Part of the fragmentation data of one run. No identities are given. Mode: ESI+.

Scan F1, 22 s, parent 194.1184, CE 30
194.1206 = 100
135.0446 = 41

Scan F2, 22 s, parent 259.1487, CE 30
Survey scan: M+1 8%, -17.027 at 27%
80.9481 = 100
82.9451 = 34
194.5751 = 26
151.2451 = 24
75.2787 = 22

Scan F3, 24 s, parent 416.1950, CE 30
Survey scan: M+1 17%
416.1976 = 100
119.0863 = 59
120.0889 = 24
317.1046 = 19
387.9727 = 15
146.9902 = 15
284.8129 = 14
354.1672 = 14

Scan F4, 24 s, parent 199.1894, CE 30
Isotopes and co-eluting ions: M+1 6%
199.1895 = 100
74.0967 = 1

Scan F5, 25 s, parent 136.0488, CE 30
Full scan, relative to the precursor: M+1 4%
136.0486 = 100
91.0547 = 7
119.0358 = 5
91.1091 = 4

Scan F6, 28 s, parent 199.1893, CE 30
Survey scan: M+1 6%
199.1894 = 100
182.1543 = 1
74.0966 = 1
100.0761 = 1

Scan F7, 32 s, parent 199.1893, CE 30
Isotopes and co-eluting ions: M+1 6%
199.1894 = 100
74.0967 = 1
100.0763 = 1

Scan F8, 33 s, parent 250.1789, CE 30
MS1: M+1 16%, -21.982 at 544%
250.1788 = 100
94.0294 = 1

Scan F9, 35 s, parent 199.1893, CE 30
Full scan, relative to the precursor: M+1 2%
199.1894 = 100
74.0967 = 1

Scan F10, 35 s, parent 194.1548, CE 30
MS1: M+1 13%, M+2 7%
194.1547 = 100
135.0446 = 6

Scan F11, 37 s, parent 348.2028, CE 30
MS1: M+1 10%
113.0601 = 100

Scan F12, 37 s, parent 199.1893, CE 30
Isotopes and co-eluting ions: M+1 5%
199.1895 = 100
74.0966 = 2

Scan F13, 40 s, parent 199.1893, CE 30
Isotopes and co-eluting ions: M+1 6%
199.1893 = 100
74.0965 = 1
83.0859 = 1

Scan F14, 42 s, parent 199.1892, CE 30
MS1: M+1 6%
199.1894 = 100
74.0966 = 1

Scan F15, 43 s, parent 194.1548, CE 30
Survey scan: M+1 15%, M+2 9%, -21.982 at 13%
194.1546 = 100
135.0445 = 6
98.0602 = 1

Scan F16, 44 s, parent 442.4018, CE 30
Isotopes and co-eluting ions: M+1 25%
102.1281 = 100
341.2824 = 3
216.1971 = 2

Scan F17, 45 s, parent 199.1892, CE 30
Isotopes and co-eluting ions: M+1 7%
199.1894 = 100
74.0965 = 1

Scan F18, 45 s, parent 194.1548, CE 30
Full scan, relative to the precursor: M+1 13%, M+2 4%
194.1545 = 100
135.0443 = 5
98.0603 = 1

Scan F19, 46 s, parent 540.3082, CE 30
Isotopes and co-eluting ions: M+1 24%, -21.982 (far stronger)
481.2346 = 100
146.9821 = 84
540.3149 = 57
104.1072 = 45
86.0965 = 28
335.2598 = 19
256.1548 = 5
242.9447 = 5
385.0075 = 4
107.0866 = 4

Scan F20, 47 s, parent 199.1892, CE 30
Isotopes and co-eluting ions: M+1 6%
199.1894 = 100
74.0966 = 1

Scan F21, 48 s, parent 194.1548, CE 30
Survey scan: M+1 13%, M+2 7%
194.1546 = 100
135.0446 = 6

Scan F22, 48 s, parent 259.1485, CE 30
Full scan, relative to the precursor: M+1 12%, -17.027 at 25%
108.0497 = 100
179.7613 = 81
87.2257 = 80
85.5656 = 79

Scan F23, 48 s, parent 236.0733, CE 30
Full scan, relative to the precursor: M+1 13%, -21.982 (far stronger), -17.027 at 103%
219.0480 = 100
104.0711 = 39
141.0007 = 13
165.0566 = 5

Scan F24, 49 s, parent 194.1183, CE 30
194.1199 = 100
135.0444 = 41
98.0603 = 6

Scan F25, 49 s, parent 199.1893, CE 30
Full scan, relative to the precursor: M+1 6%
199.1894 = 100
74.0968 = 1

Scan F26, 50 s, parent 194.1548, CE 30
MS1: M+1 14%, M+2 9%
194.1546 = 100
135.0445 = 6
98.0602 = 1

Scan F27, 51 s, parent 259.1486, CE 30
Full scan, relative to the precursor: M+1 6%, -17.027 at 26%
186.2281 = 100
99.9164 = 91
104.0948 = 87
91.0434 = 84

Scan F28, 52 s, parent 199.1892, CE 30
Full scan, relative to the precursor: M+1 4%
199.1895 = 100
74.0966 = 1

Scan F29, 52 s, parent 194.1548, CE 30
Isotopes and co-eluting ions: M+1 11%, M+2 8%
194.1546 = 100
135.0445 = 6
98.0603 = 1

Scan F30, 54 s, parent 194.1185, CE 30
194.1201 = 100
135.0446 = 37
98.0604 = 8

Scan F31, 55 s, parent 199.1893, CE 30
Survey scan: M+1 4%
199.1894 = 100
74.0967 = 1
100.0758 = 1

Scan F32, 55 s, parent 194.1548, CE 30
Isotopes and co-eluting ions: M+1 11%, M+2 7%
194.1546 = 100
135.0445 = 7
98.0604 = 1

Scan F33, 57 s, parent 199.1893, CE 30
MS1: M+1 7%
199.1894 = 100
74.0967 = 1

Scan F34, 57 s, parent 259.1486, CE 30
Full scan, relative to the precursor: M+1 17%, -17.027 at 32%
202.5362 = 100
80.5161 = 85
147.0654 = 80
106.7391 = 75

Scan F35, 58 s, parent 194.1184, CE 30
194.1203 = 100
135.0445 = 34
98.0604 = 5
84.0448 = 5

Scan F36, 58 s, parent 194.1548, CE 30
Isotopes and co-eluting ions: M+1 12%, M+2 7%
194.1547 = 100
135.0446 = 6
98.0603 = 1

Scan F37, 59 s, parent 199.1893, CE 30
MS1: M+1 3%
199.1894 = 100
74.0966 = 1

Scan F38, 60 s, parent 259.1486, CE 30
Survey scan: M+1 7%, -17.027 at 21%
202.5352 = 100
212.7021 = 77
234.0016 = 69
238.4416 = 65

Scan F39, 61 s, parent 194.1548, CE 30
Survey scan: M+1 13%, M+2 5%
194.1546 = 100
135.0445 = 6
98.0602 = 1

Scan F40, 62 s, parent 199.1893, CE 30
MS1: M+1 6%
199.1895 = 100
74.0966 = 1

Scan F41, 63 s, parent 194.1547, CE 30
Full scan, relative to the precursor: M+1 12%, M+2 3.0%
194.1547 = 100
135.0444 = 6
98.0603 = 1

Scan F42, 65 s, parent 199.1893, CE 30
199.1895 = 100
74.0968 = 1
100.0762 = 1

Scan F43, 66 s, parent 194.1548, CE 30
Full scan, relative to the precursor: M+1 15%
194.1547 = 100
135.0447 = 5
98.0605 = 1

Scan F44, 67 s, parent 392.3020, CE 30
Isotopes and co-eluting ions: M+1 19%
149.0235 = 100
304.1793 = 25
150.0273 = 23
313.6742 = 12

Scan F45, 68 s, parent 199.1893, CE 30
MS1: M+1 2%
199.1894 = 100
74.0966 = 1
83.0859 = 1

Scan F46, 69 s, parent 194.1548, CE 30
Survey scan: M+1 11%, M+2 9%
194.1546 = 100
135.0445 = 5
98.0604 = 1

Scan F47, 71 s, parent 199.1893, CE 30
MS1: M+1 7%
199.1894 = 100
74.0965 = 1

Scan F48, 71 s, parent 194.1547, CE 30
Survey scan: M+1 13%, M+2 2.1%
194.1546 = 100
135.0445 = 6
98.0603 = 1

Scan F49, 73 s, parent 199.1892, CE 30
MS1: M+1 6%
199.1893 = 100
74.0965 = 1
100.0757 = 1

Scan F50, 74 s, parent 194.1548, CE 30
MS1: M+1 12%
194.1546 = 100
135.0446 = 6
98.0603 = 1

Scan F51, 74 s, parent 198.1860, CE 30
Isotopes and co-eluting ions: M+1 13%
198.1860 = 100
83.0857 = 1
97.1013 = 1

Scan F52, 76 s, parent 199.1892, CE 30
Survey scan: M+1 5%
199.1895 = 100
74.0967 = 1

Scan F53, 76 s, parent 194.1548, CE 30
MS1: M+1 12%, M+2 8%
194.1546 = 100
135.0446 = 6
98.0603 = 1

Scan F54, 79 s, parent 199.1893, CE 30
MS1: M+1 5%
199.1894 = 100
74.0967 = 1

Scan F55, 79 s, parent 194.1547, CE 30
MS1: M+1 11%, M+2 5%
194.1547 = 100
135.0446 = 7
98.0602 = 1

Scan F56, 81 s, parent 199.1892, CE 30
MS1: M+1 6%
199.1894 = 100
74.0966 = 1
196.8124 = 1
196.8331 = 1

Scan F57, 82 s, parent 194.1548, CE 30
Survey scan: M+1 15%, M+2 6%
194.1546 = 100
135.0445 = 6
98.0602 = 1

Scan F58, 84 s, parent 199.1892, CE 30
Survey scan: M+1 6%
199.1893 = 100
74.0966 = 1
196.7719 = 1

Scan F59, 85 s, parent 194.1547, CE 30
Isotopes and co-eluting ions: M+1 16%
194.1546 = 100
135.0445 = 5
98.0602 = 1

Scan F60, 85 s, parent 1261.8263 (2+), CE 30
104.1073 = 100
518.3235 = 82
459.2498 = 70
1013.6590 = 44
1014.6616 = 19
519.3268 = 17
86.0967 = 12
460.2532 = 12
146.9823 = 10
313.2749 = 6

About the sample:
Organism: Homo sapiens
Acquired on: Thermo Q Exactive Plus Orbitrap
Study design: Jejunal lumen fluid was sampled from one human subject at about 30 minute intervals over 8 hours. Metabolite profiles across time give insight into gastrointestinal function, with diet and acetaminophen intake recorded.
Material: jejunum lumen supernatant
Method: CSH, positive mode
Time: time point 4
This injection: factor: Time point 4
Dataset: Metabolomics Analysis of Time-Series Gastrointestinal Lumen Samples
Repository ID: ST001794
